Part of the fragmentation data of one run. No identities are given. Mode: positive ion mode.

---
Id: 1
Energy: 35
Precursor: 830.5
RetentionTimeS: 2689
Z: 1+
mz_values: [319.2, 505.2, 506.3, 507.3, 533.2, 534.2, 537.2, 538.2, 565.3, 566.3, 649.4, 667.4, 668.4, 745.3, 746.3, 797.4, 798.4, 799.4]
intensity_values: [2, 10, 3, 4, 67, 22, 100, 26, 5, 2, 2, 7, 3, 6, 2, 4, 2, 2]

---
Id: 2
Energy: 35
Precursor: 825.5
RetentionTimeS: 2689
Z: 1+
mz_values: [315.2, 389.2, 459.1, 477.2, 478.3, 533.2, 534.3, 561.2, 562.3, 675.4]
intensity_values: [2, 1, 3, 11, 1, 100, 7, 11, 1, 1]

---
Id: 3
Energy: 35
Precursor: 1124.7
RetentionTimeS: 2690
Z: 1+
mz_values: [863.5, 864.5, 898.5, 899.6, 949.5, 994.6, 995.5, 1037.6, 1038.6, 1062.7, 1065.6, 1066.6, 1067.6, 1095.6, 1096.6, 1105.6, 1106.6]
intensity_values: [1, 1, 1, 1, 1, 4, 6, 2, 4, 1, 52, 100, 1, 2, 4, 12, 23]

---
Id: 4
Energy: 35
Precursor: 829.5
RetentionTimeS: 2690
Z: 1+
mz_values: [319.2, 453.2, 505.3, 507.2, 533.3, 534.2, 537.2, 538.2, 563.4, 565.2, 611.3, 649.3, 667.4, 687.4, 745.3, 769.3, 797.5, 799.4]
intensity_values: [2, 1, 15, 4, 64, 3, 100, 3, 2, 11, 2, 3, 7, 2, 10, 2, 6, 2]

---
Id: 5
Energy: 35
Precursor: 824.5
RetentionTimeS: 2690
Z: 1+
mz_values: [315.1, 371.2, 389.4, 431.2, 459.3, 477.2, 531.4, 533.2, 534.1, 561.4, 605.3, 619.3, 620.8, 627.2, 687.4, 726.4, 806.3, 807.4]
intensity_values: [3, 2, 10, 1, 12, 27, 3, 100, 1, 10, 2, 1, 1, 1, 1, 1, 2, 4]

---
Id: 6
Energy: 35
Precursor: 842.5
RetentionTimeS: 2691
mz_values: [315.2, 331.3, 371.2, 451.3, 521.4, 531.2, 533.2, 534.3, 549.3, 550.3, 551.3, 679.5, 680.5, 743.4, 744.4, 813.5, 823.5, 824.4]
intensity_values: [1, 2, 2, 1, 2, 3, 100, 33, 55, 19, 2, 3, 2, 3, 3, 1, 18, 9]

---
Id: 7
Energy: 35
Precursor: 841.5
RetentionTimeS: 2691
mz_values: [315.3, 331.3, 371.3, 451.3, 521.4, 531.3, 533.2, 534.3, 549.2, 550.2, 611.3, 661.4, 679.3, 729.4, 743.4, 797.4, 813.5, 823.4]
intensity_values: [1, 2, 1, 1, 2, 3, 100, 4, 55, 3, 1, 2, 3, 1, 5, 2, 2, 19]

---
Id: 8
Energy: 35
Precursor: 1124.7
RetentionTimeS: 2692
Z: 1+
mz_values: [863.4, 864.5, 899.5, 949.6, 994.6, 995.5, 1037.6, 1038.6, 1062.7, 1065.5, 1066.6, 1067.7, 1095.6, 1096.6, 1105.7, 1106.6]
intensity_values: [2, 2, 2, 1, 4, 8, 2, 4, 1, 51, 100, 2, 2, 4, 13, 25]

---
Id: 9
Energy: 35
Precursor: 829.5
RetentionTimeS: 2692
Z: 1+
mz_values: [505.2, 507.3, 533.2, 534.2, 537.3, 538.3, 563.3, 565.3, 611.4, 635.4, 649.2, 667.4, 673.4, 687.3, 745.3, 746.5, 797.4, 811.0]
intensity_values: [36, 5, 71, 4, 100, 3, 3, 20, 4, 3, 5, 13, 4, 4, 12, 3, 9, 3]

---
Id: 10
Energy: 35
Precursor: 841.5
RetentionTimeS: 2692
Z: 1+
mz_values: [315.2, 331.2, 371.2, 493.3, 521.4, 531.2, 533.2, 534.4, 549.2, 550.3, 611.3, 661.4, 679.4, 743.5, 787.2, 797.4, 813.5, 823.5]
intensity_values: [1, 1, 2, 1, 2, 2, 100, 3, 55, 2, 1, 2, 3, 3, 1, 2, 3, 16]

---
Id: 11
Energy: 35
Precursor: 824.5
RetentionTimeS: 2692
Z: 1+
mz_values: [315.2, 357.3, 371.1, 387.1, 389.2, 417.3, 459.2, 477.2, 531.2, 532.6, 533.3, 561.3, 605.2, 613.1, 644.8, 675.4, 779.3, 807.7]
intensity_values: [3, 2, 2, 2, 8, 3, 15, 33, 4, 8, 100, 15, 2, 2, 2, 4, 2, 3]

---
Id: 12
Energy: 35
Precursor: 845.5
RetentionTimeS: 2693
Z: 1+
mz_values: [335.3, 371.0, 425.0, 533.3, 534.2, 535.3, 537.4, 549.4, 551.3, 552.5, 553.2, 554.2, 683.4, 717.4, 747.4, 801.4, 827.5]
intensity_values: [2, 1, 1, 100, 7, 2, 5, 1, 2, 4, 39, 1, 3, 2, 2, 5, 6]

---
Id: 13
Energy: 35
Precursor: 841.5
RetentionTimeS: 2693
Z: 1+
mz_values: [315.2, 331.1, 371.2, 451.2, 493.3, 521.2, 531.3, 533.2, 534.3, 549.2, 550.3, 643.1, 661.3, 679.4, 743.4, 787.4, 813.4, 823.4]
intensity_values: [1, 2, 1, 1, 2, 2, 2, 100, 3, 59, 2, 2, 1, 3, 3, 1, 2, 14]

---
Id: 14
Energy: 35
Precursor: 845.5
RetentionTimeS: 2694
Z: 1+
mz_values: [335.3, 371.2, 533.3, 534.2, 535.3, 537.3, 549.3, 551.2, 552.4, 553.3, 554.4, 683.4, 717.4, 747.4, 801.4, 827.4]
intensity_values: [1, 1, 100, 8, 1, 5, 2, 3, 6, 40, 2, 3, 2, 1, 4, 7]

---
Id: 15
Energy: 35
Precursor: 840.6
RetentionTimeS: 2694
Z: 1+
mz_values: [315.2, 331.3, 451.1, 493.2, 521.3, 531.2, 533.3, 549.2, 611.4, 643.3, 661.3, 679.4, 743.5, 759.5, 787.2, 805.3, 813.5, 823.5]
intensity_values: [2, 2, 1, 3, 3, 1, 100, 81, 3, 4, 2, 3, 3, 1, 1, 1, 2, 2]

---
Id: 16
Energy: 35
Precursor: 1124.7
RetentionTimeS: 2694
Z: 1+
mz_values: [864.5, 898.4, 899.5, 949.7, 994.5, 995.6, 1038.7, 1062.8, 1065.5, 1066.6, 1067.6, 1096.7, 1105.6, 1106.6]
intensity_values: [2, 1, 1, 1, 4, 6, 4, 1, 37, 100, 2, 4, 8, 24]

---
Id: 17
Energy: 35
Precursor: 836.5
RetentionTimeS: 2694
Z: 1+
mz_values: [493.2, 537.4, 539.3, 621.3, 635.3, 636.5, 639.1, 653.1, 657.2, 674.5, 730.9, 748.2, 750.3, 777.3, 793.4, 801.1, 817.9, 818.6]
intensity_values: [32, 35, 45, 41, 35, 38, 100, 31, 31, 49, 33, 31, 64, 76, 34, 40, 80, 77]

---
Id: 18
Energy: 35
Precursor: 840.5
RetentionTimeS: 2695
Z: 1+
mz_values: [315.2, 331.1, 371.2, 451.2, 493.2, 521.3, 531.2, 533.3, 549.3, 611.3, 643.4, 661.3, 679.4, 729.5, 743.5, 813.4, 822.7, 823.6]
intensity_values: [2, 2, 2, 3, 6, 3, 2, 100, 92, 3, 4, 2, 3, 2, 2, 1, 2, 1]

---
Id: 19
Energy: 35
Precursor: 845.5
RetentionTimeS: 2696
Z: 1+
mz_values: [335.2, 533.2, 534.2, 535.3, 537.3, 549.3, 551.4, 552.6, 553.3, 554.3, 665.3, 683.4, 717.4, 747.2, 801.4, 827.3]
intensity_values: [2, 100, 6, 1, 4, 2, 2, 6, 45, 3, 1, 3, 2, 2, 2, 6]

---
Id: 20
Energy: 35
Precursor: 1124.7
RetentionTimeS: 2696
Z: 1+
mz_values: [863.4, 864.4, 898.5, 899.5, 994.5, 995.5, 1037.6, 1038.7, 1062.8, 1065.6, 1066.6, 1067.5, 1095.7, 1096.8, 1105.6, 1106.6]
intensity_values: [1, 2, 1, 1, 4, 7, 2, 4, 1, 59, 100, 2, 2, 4, 14, 25]

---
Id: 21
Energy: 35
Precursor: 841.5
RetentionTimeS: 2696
mz_values: [331.3, 371.2, 451.3, 521.3, 531.3, 533.2, 534.3, 549.2, 550.3, 611.3, 643.4, 661.2, 679.4, 743.3, 787.3, 805.0, 813.4, 823.5]
intensity_values: [2, 2, 2, 2, 2, 100, 3, 77, 4, 2, 4, 2, 3, 2, 3, 2, 2, 8]

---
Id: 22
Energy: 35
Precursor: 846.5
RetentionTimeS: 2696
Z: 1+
mz_values: [335.3, 425.2, 533.2, 534.3, 535.4, 537.2, 538.3, 553.2, 554.3, 683.4, 684.4, 717.4, 827.3, 828.4]
intensity_values: [2, 1, 100, 33, 1, 4, 2, 48, 16, 2, 1, 2, 3, 3]

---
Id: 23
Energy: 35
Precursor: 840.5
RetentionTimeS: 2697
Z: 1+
mz_values: [315.2, 331.2, 371.3, 387.2, 451.1, 493.4, 521.2, 531.4, 533.2, 549.1, 549.8, 611.4, 629.1, 643.3, 661.4, 679.4, 743.3, 813.4]
intensity_values: [1, 2, 1, 2, 2, 4, 6, 2, 100, 97, 1, 3, 2, 4, 2, 4, 3, 3]

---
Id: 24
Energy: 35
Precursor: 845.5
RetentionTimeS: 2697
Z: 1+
mz_values: [335.3, 533.2, 534.3, 535.3, 537.2, 549.4, 553.2, 554.3, 683.5, 717.5, 801.5, 827.4]
intensity_values: [3, 100, 6, 2, 4, 1, 56, 2, 2, 2, 1, 6]

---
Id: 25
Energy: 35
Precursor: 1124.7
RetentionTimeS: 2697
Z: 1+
mz_values: [864.5, 899.6, 949.6, 994.9, 995.6, 1038.6, 1062.8, 1066.5, 1067.6, 1096.7, 1106.0, 1106.7]
intensity_values: [1, 2, 1, 1, 6, 2, 2, 100, 2, 3, 5, 21]

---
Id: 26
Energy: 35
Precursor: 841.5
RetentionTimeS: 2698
mz_values: [331.2, 387.2, 493.3, 521.2, 531.2, 533.3, 534.3, 549.2, 550.3, 643.3, 661.5, 679.4, 743.4, 759.5, 787.3, 804.9, 813.6, 823.5]
intensity_values: [2, 2, 2, 4, 2, 93, 3, 100, 3, 6, 2, 5, 3, 2, 3, 2, 2, 5]

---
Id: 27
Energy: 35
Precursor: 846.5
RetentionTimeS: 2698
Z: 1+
mz_values: [335.3, 425.2, 533.3, 534.3, 535.3, 537.3, 538.3, 553.3, 554.2, 683.5, 684.3, 717.4, 718.4, 827.4, 828.5]
intensity_values: [2, 2, 100, 39, 2, 2, 2, 58, 23, 2, 1, 2, 1, 3, 4]

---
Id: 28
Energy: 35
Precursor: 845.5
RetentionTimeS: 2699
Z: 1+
mz_values: [335.3, 425.2, 533.2, 534.2, 537.3, 549.3, 551.3, 553.2, 554.4, 665.4, 683.3, 717.4, 747.4, 801.5, 827.5]
intensity_values: [2, 2, 100, 7, 6, 2, 3, 62, 2, 1, 2, 1, 1, 1, 4]

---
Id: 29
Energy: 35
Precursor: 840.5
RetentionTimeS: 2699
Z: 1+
mz_values: [315.2, 331.3, 387.3, 451.2, 493.3, 521.3, 531.1, 533.3, 549.3, 611.4, 643.3, 661.3, 679.5, 743.6, 787.4, 804.8, 813.5, 823.4]
intensity_values: [1, 1, 2, 2, 3, 4, 1, 78, 100, 2, 4, 1, 3, 3, 1, 1, 2, 1]

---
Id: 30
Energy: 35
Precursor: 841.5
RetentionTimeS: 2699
mz_values: [331.3, 451.1, 521.2, 531.4, 533.2, 534.4, 549.2, 550.2, 625.4, 643.1, 661.4, 679.4, 743.4, 759.5, 787.3, 804.9, 813.5, 823.5]
intensity_values: [2, 2, 3, 2, 77, 2, 100, 4, 2, 4, 2, 4, 2, 1, 2, 2, 2, 4]

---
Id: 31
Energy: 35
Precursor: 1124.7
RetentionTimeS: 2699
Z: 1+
mz_values: [863.5, 864.5, 898.6, 899.5, 949.7, 994.6, 995.6, 1037.6, 1038.6, 1062.8, 1065.5, 1066.6, 1067.7, 1095.7, 1096.6, 1105.6, 1106.6]
intensity_values: [2, 2, 2, 1, 2, 4, 7, 2, 4, 2, 56, 100, 1, 2, 4, 13, 25]

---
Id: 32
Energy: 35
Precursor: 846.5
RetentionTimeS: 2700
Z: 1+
mz_values: [335.2, 425.3, 533.2, 534.2, 537.4, 538.3, 549.2, 553.2, 554.2, 683.4, 684.5, 717.4, 827.4, 828.5]
intensity_values: [2, 2, 100, 31, 3, 1, 1, 76, 22, 3, 2, 2, 3, 2]

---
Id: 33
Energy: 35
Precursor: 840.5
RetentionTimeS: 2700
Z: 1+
mz_values: [243.2, 331.3, 371.3, 387.2, 451.2, 493.2, 521.3, 531.3, 533.2, 547.3, 549.2, 611.2, 643.4, 661.2, 679.4, 743.5, 759.5, 813.3]
intensity_values: [1, 1, 1, 2, 2, 3, 3, 1, 69, 2, 100, 2, 2, 3, 4, 3, 2, 2]

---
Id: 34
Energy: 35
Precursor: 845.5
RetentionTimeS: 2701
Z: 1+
mz_values: [315.2, 335.4, 371.2, 391.2, 425.2, 533.2, 534.2, 535.3, 537.2, 549.2, 551.1, 553.3, 554.4, 683.5, 717.4, 801.6, 827.4]
intensity_values: [1, 2, 1, 1, 2, 100, 5, 1, 3, 1, 3, 81, 3, 3, 2, 1, 6]

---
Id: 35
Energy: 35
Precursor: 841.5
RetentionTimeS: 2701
mz_values: [387.3, 451.2, 493.3, 521.3, 533.3, 534.3, 549.2, 550.3, 643.2, 661.2, 679.4, 701.3, 743.4, 759.4, 787.2, 804.8, 813.5, 823.4]
intensity_values: [1, 1, 2, 2, 66, 2, 100, 5, 3, 1, 2, 1, 2, 1, 2, 2, 2, 3]

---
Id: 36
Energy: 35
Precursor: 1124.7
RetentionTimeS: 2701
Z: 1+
mz_values: [853.5, 863.6, 864.5, 899.6, 949.6, 994.6, 995.7, 1037.9, 1038.7, 1062.6, 1066.1, 1066.7, 1067.7, 1096.6, 1106.5]
intensity_values: [1, 1, 2, 1, 2, 3, 10, 2, 6, 2, 62, 100, 2, 4, 38]

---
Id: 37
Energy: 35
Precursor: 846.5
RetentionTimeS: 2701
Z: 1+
mz_values: [335.2, 371.2, 391.2, 425.2, 533.3, 534.2, 535.4, 537.2, 538.3, 553.3, 554.3, 683.4, 684.4, 717.3, 718.5, 827.4, 828.4]
intensity_values: [3, 1, 1, 2, 100, 25, 1, 3, 1, 83, 24, 3, 1, 2, 1, 3, 2]

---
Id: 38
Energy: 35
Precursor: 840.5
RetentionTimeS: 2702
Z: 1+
mz_values: [315.1, 331.3, 371.2, 387.2, 451.2, 493.2, 521.3, 531.3, 533.2, 547.3, 549.2, 605.3, 611.3, 643.2, 661.4, 679.4, 787.4, 813.5]
intensity_values: [1, 1, 1, 1, 1, 2, 3, 2, 58, 2, 100, 1, 3, 4, 2, 4, 2, 3]

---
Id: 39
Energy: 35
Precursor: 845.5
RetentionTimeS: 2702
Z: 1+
mz_values: [315.2, 335.3, 371.2, 425.2, 533.2, 534.3, 537.3, 551.4, 553.3, 554.4, 665.5, 683.5, 717.5, 747.4, 827.5]
intensity_values: [1, 2, 1, 2, 100, 4, 4, 1, 95, 3, 1, 4, 2, 2, 4]

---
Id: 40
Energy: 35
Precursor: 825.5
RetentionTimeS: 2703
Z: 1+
mz_values: [315.3, 533.3, 534.2, 663.5]
intensity_values: [1, 100, 4, 2]

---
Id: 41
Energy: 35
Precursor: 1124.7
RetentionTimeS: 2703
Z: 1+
mz_values: [863.5, 864.5, 899.6, 949.6, 994.7, 995.6, 1037.6, 1038.6, 1062.8, 1065.6, 1066.6, 1067.6, 1095.6, 1096.7, 1105.6, 1106.6]
intensity_values: [2, 2, 1, 1, 6, 7, 3, 4, 2, 66, 100, 1, 2, 4, 16, 26]

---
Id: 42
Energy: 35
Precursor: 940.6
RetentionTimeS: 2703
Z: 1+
mz_values: [553.3, 614.5, 629.1, 646.4, 647.4, 703.5, 760.6, 769.8, 781.7, 820.6, 825.6, 827.3, 855.5, 877.0, 882.6, 890.2, 907.3, 922.5]
intensity_values: [35, 34, 46, 41, 100, 46, 39, 62, 41, 43, 48, 40, 45, 34, 48, 64, 46, 74]

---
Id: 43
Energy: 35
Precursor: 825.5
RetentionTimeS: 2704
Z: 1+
mz_values: [315.1, 533.2, 534.2, 663.4]
intensity_values: [1, 100, 3, 2]

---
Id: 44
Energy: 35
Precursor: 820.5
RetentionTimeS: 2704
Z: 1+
mz_values: [493.4, 494.2, 507.2, 508.2, 553.4, 567.4, 639.3, 679.5, 691.2, 734.4, 737.0, 738.2, 749.3, 777.1, 779.3, 787.4, 801.4, 802.3]
intensity_values: [100, 33, 51, 30, 46, 46, 23, 28, 20, 23, 25, 19, 17, 30, 21, 26, 57, 41]

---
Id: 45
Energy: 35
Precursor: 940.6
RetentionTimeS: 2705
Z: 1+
mz_values: [293.7, 479.7, 533.1, 586.2, 629.2, 647.3, 648.3, 662.7, 683.5, 725.5, 753.6, 768.3, 778.2, 820.7, 881.5, 888.1, 921.1, 922.3]
intensity_values: [39, 47, 66, 41, 42, 75, 82, 100, 64, 39, 64, 42, 65, 60, 70, 61, 47, 84]

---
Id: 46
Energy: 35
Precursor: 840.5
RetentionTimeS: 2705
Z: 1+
mz_values: [315.1, 331.2, 371.2, 387.3, 451.4, 493.2, 521.3, 531.1, 533.3, 547.3, 549.2, 611.2, 643.3, 679.3, 743.4, 759.4, 813.5, 823.4]
intensity_values: [1, 2, 2, 1, 2, 1, 4, 1, 58, 3, 100, 3, 3, 2, 1, 1, 2, 1]

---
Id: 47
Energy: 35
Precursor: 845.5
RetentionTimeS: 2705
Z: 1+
mz_values: [335.2, 425.3, 503.3, 521.3, 533.3, 534.3, 535.4, 537.2, 551.3, 553.2, 554.3, 565.4, 665.4, 683.4, 717.5, 747.4, 801.5, 827.5]
intensity_values: [2, 2, 1, 4, 72, 4, 1, 2, 3, 100, 3, 4, 1, 4, 2, 2, 1, 9]

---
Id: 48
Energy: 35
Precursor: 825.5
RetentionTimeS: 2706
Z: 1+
mz_values: [315.2, 533.2, 534.3, 663.4]
intensity_values: [1, 100, 3, 2]

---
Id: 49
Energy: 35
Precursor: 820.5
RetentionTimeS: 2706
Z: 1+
mz_values: [349.3, 493.2, 494.4, 507.3, 508.3, 535.2, 541.4, 553.2, 567.3, 568.3, 641.2, 657.6, 673.5, 679.5, 770.5, 779.2, 801.4, 802.3]
intensity_values: [15, 100, 17, 60, 11, 12, 19, 37, 48, 15, 16, 13, 14, 17, 11, 11, 17, 41]

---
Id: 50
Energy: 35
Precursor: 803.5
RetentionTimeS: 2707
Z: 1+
mz_values: [275.3, 349.2, 433.2, 509.4, 510.4, 511.3, 520.2, 521.4, 522.4, 524.3, 605.4, 622.7, 623.3, 641.3, 729.6, 745.2, 785.5, 786.1]
intensity_values: [30, 37, 18, 20, 26, 28, 55, 67, 33, 56, 19, 21, 61, 100, 52, 21, 68, 24]

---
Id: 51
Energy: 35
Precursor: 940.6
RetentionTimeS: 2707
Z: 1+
mz_values: [479.2, 595.5, 627.8, 648.2, 651.2, 661.5, 686.9, 735.3, 739.3, 777.7, 778.5, 796.5, 849.3, 889.2, 893.9, 903.7, 922.0, 923.0]
intensity_values: [26, 41, 19, 42, 35, 22, 31, 34, 23, 76, 100, 31, 30, 46, 30, 26, 21, 30]

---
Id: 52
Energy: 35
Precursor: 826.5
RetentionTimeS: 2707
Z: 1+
mz_values: [315.2, 533.2, 534.2, 663.4]
intensity_values: [1, 100, 33, 2]

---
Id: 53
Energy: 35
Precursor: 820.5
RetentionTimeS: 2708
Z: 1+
mz_values: [493.2, 494.2, 507.1, 508.3, 521.1, 526.2, 553.1, 554.2, 567.1, 567.8, 568.4, 623.1, 671.0, 679.6, 689.5, 707.3, 777.6, 802.3]
intensity_values: [97, 100, 69, 40, 15, 21, 98, 42, 60, 21, 21, 20, 16, 24, 17, 20, 20, 72]

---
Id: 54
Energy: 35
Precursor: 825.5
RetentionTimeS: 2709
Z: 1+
mz_values: [533.2, 534.3, 663.4]
intensity_values: [100, 2, 2]

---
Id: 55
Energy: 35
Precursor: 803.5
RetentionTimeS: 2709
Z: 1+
mz_values: [275.3, 293.2, 349.3, 509.2, 510.5, 511.3, 519.7, 520.4, 521.2, 535.0, 607.3, 623.3, 640.8, 641.4, 659.4, 672.9, 779.8, 785.4]
intensity_values: [19, 23, 24, 23, 14, 14, 36, 26, 27, 12, 15, 68, 13, 100, 12, 19, 12, 29]

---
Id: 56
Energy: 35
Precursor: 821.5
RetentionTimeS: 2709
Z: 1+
mz_values: [494.3, 495.3, 508.4, 541.4, 553.4, 554.3, 610.5, 648.3, 659.8, 682.4, 683.8, 693.5, 733.8, 739.1, 781.0, 803.4, 812.7, 813.5]
intensity_values: [14, 12, 22, 30, 100, 13, 14, 16, 37, 80, 15, 20, 22, 18, 12, 25, 83, 16]

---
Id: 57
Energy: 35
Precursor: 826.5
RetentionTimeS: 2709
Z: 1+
mz_values: [315.2, 533.2, 534.2, 663.3]
intensity_values: [1, 100, 28, 2]

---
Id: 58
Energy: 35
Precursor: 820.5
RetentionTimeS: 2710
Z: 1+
mz_values: [423.0, 463.5, 493.3, 494.4, 507.3, 508.3, 518.2, 567.3, 568.3, 634.4, 650.3, 666.2, 680.4, 737.7, 750.5, 770.8, 777.7, 802.3]
intensity_values: [24, 20, 68, 100, 55, 67, 18, 43, 38, 18, 19, 20, 23, 28, 25, 29, 28, 32]

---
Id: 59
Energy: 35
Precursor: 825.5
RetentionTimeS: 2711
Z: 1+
mz_values: [315.3, 371.2, 533.3, 534.3, 663.4]
intensity_values: [1, 1, 100, 3, 1]

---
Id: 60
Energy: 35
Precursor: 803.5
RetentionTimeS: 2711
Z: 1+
mz_values: [275.4, 293.2, 347.1, 349.2, 479.8, 511.2, 519.4, 520.6, 521.4, 524.3, 533.8, 605.8, 623.4, 641.4, 695.4, 713.5, 729.2, 785.4]
intensity_values: [18, 29, 8, 25, 16, 25, 10, 15, 17, 7, 14, 9, 29, 100, 7, 7, 13, 25]

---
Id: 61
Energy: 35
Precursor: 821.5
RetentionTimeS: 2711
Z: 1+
mz_values: [493.3, 494.3, 509.2, 521.4, 541.3, 543.4, 553.4, 569.3, 676.8, 683.3, 691.2, 726.3, 738.9, 790.9, 799.0, 803.4, 804.3, 812.9]
intensity_values: [53, 64, 34, 35, 100, 41, 51, 49, 51, 46, 61, 41, 44, 97, 44, 35, 59, 54]

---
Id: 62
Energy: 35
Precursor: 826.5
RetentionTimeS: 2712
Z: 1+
mz_values: [315.2, 371.3, 533.2, 534.2, 663.4]
intensity_values: [1, 1, 100, 28, 2]

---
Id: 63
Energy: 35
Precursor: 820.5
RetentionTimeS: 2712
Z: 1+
mz_values: [402.6, 421.8, 485.2, 493.3, 494.3, 507.3, 508.1, 541.3, 552.8, 554.0, 567.2, 568.5, 610.6, 647.3, 658.0, 679.4, 685.0, 792.2]
intensity_values: [18, 18, 13, 50, 100, 35, 56, 23, 15, 16, 14, 23, 22, 15, 15, 13, 18, 19]

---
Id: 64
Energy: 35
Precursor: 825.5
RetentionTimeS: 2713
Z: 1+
mz_values: [371.3, 533.3, 534.3, 663.4]
intensity_values: [1, 100, 3, 2]

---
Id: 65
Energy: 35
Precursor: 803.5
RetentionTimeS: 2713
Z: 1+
mz_values: [275.2, 293.3, 349.3, 367.2, 477.1, 510.1, 519.8, 520.5, 521.4, 523.3, 623.0, 623.7, 641.4, 720.9, 731.8, 743.6, 749.2, 785.3]
intensity_values: [30, 15, 51, 16, 8, 10, 19, 16, 23, 25, 11, 44, 100, 14, 9, 9, 9, 28]

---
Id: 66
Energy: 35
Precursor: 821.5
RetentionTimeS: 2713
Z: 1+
mz_values: [492.3, 493.4, 494.5, 521.4, 525.4, 541.2, 554.2, 630.7, 641.0, 659.4, 676.7, 694.0, 724.7, 739.3, 748.8, 798.8, 804.5, 812.8]
intensity_values: [20, 25, 30, 26, 16, 94, 100, 17, 21, 26, 29, 42, 38, 17, 40, 21, 34, 26]

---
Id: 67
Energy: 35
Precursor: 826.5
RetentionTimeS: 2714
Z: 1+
mz_values: [315.2, 533.2, 534.2, 663.4]
intensity_values: [1, 100, 26, 2]

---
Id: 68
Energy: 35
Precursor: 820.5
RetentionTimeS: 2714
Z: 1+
mz_values: [289.2, 349.1, 493.4, 498.5, 506.6, 536.9, 539.7, 540.4, 600.5, 623.4, 675.9, 708.0, 735.9, 750.5, 759.3, 798.2, 798.9, 802.9]
intensity_values: [34, 22, 46, 30, 46, 21, 65, 25, 21, 36, 28, 35, 46, 31, 45, 100, 59, 31]

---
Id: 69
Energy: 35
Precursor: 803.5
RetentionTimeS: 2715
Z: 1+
mz_values: [257.1, 275.2, 293.2, 349.3, 383.6, 397.2, 480.5, 487.5, 519.4, 521.2, 524.4, 614.4, 623.1, 629.5, 641.4, 730.5, 745.8, 753.1]
intensity_values: [19, 23, 31, 56, 24, 24, 20, 19, 35, 96, 52, 40, 58, 34, 100, 26, 19, 27]

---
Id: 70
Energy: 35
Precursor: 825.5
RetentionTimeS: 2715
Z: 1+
mz_values: [315.2, 533.2, 534.2, 663.4]
intensity_values: [1, 100, 4, 1]

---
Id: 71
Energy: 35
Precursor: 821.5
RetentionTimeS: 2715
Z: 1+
mz_values: [319.0, 396.1, 399.4, 465.2, 471.2, 511.2, 519.8, 521.5, 533.2, 541.1, 551.4, 553.8, 622.3, 667.4, 682.3, 709.5, 804.6, 813.5]
intensity_values: [26, 48, 42, 25, 30, 26, 15, 25, 30, 34, 46, 100, 39, 74, 49, 37, 20, 42]

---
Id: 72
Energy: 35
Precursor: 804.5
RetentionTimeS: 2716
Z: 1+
mz_values: [247.2, 273.0, 293.5, 294.1, 374.3, 520.3, 521.4, 524.4, 594.1, 595.7, 624.5, 641.2, 642.6, 672.8, 720.3]
intensity_values: [10, 14, 19, 4, 12, 14, 16, 43, 14, 20, 22, 28, 100, 43, 21]

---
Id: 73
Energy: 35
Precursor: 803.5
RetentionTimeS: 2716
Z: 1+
mz_values: [275.4, 285.4, 293.1, 349.4, 447.4, 493.4, 511.6, 561.8, 566.7, 605.5, 623.5, 641.4, 642.2, 647.4, 680.9, 729.4, 737.4, 755.8]
intensity_values: [17, 3, 6, 13, 4, 4, 10, 4, 6, 6, 69, 100, 3, 8, 6, 4, 13, 6]

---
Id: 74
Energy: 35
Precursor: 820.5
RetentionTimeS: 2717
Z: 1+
mz_values: [350.4, 351.1, 464.4, 471.3, 493.4, 513.6, 583.2, 595.6, 632.4, 641.0, 644.4, 685.5, 706.6, 721.6, 738.5, 748.8, 750.6, 802.4]
intensity_values: [13, 17, 100, 33, 31, 23, 34, 22, 31, 9, 71, 41, 22, 41, 10, 38, 16, 91]

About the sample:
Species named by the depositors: Arabidopsis thaliana
Acquired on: LTQ-FT (Thermo Fisher Scientific)
Run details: genotype: wild-type; organism: Arabidopsis thaliana; isolate: KDRI2022_SE20_AT0001
Data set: Arabidopsis thaliana leaf metabolite analysis for a software test
